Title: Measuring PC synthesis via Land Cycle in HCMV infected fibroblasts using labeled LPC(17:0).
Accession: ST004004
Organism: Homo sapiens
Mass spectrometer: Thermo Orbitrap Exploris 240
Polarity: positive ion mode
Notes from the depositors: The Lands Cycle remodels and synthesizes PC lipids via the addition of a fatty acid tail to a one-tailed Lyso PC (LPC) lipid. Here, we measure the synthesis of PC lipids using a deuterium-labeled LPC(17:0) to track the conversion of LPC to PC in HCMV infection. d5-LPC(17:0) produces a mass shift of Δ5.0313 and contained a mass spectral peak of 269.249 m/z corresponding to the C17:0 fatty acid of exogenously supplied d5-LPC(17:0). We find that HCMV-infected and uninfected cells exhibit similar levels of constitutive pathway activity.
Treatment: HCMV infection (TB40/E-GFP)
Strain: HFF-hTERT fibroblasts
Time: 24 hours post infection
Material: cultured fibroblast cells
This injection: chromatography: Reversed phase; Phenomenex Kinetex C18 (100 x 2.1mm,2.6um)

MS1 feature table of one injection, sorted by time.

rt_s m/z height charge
331 374.3263 5.3e4 -
332 567.5820 5.2e5 1
332 441.2984 1.2e5 -
332 662.5001 1.1e5 1
332 225.1961 5.4e4 -
333 709.5928 1.8e5 1
333 539.5507 1.4e5 1
333 948.7179 1.2e5 1
333 693.5298 1.1e5 -
333 342.3365 8.0e4 -
333 589.5639 6.0e4 -
334 431.1692 1.3e5 -
334 295.1942 1.2e5 -
334 355.2520 1.1e5 -
334 906.2580 6.4e4 -
335 904.6913 1.2e5 -
335 363.1818 1.0e5 -
335 677.4574 7.9e4 -
335 499.1563 6.9e4 -
335 469.2195 5.3e4 -
336 516.2931 1.1e5 -
336 380.3521 7.5e4 -
336 467.2210 6.9e4 -
336 791.5617 6.8e4 -
336 313.2048 6.6e4 -
336 450.3044 5.8e5 1
336 343.3204 4.6e5 1
336 714.6220 4.3e5 1
336 446.3452 3.7e5 1
336 249.2576 3.5e5 -
336 469.3112 3.5e5 1
336 449.2848 3.1e5 -
336 726.6402 3.0e5 -
336 424.3076 2.9e5 1
336 428.2793 2.9e5 -
336 811.7168 2.4e5 -
336 423.2678 2.3e5 -
336 429.3188 1.8e5 -
336 783.6853 1.7e5 -
336 653.5021 1.6e5 -
336 798.6979 1.6e5 -
336 813.5800 1.6e5 -
336 441.3376 1.6e5 -
336 810.7341 1.5e5 1
336 517.2894 1.5e5 -
336 439.2559 1.5e5 -
336 760.5838 1.4e5 -
336 728.6377 1.4e5 -
336 299.2943 1.3e5 -
336 768.5759 1.2e5 -
336 420.3132 1.2e5 -
336 213.1849 1.2e5 -
336 466.2749 1.2e5 -
336 279.0932 1.2e5 -
336 723.6100 1.1e5 -
336 386.3434 1.0e5 -
336 449.3079 9.8e4 -
336 536.1652 9.7e4 -
336 367.3358 9.4e4 -
336 420.3480 9.2e4 -
336 363.1567 7.9e4 -
336 502.4463 7.7e4 -
336 461.3631 7.2e4 -
336 636.5531 6.0e4 -
336 311.1793 5.9e4 -
337 406.2974 6.3e5 1
337 746.5943 6.2e5 -
337 416.3541 6.2e5 1
337 769.5719 5.9e5 1
337 784.6815 5.4e5 1
337 772.5902 5.2e5 -
337 769.6463 5.2e5 -
337 764.6048 4.0e5 -
337 421.3095 3.8e5 1
337 763.5640 3.5e5 -
337 801.5751 3.3e5 -
337 445.3489 3.0e5 -
337 707.5972 3.0e5 -
337 798.7159 2.8e5 -
337 468.3148 2.8e5 -
337 799.7190 2.7e5 -
337 852.7254 2.7e5 1
337 384.3155 2.6e5 1
337 809.6078 2.5e5 -
337 783.6112 2.5e5 -
337 791.5968 2.3e5 -
337 495.3075 2.2e5 -
337 473.2826 2.0e5 -
337 664.5844 1.9e5 1
337 725.6091 1.8e5 1
337 494.3111 1.8e5 -
337 500.4477 1.7e5 -
337 642.6023 1.7e5 -
337 415.3577 1.5e5 -
337 528.4791 1.5e5 -
337 790.6010 1.4e5 -
337 485.4359 1.4e5 -
337 724.6132 1.3e5 -
337 399.3273 1.3e5 -
337 860.6650 1.3e5 -
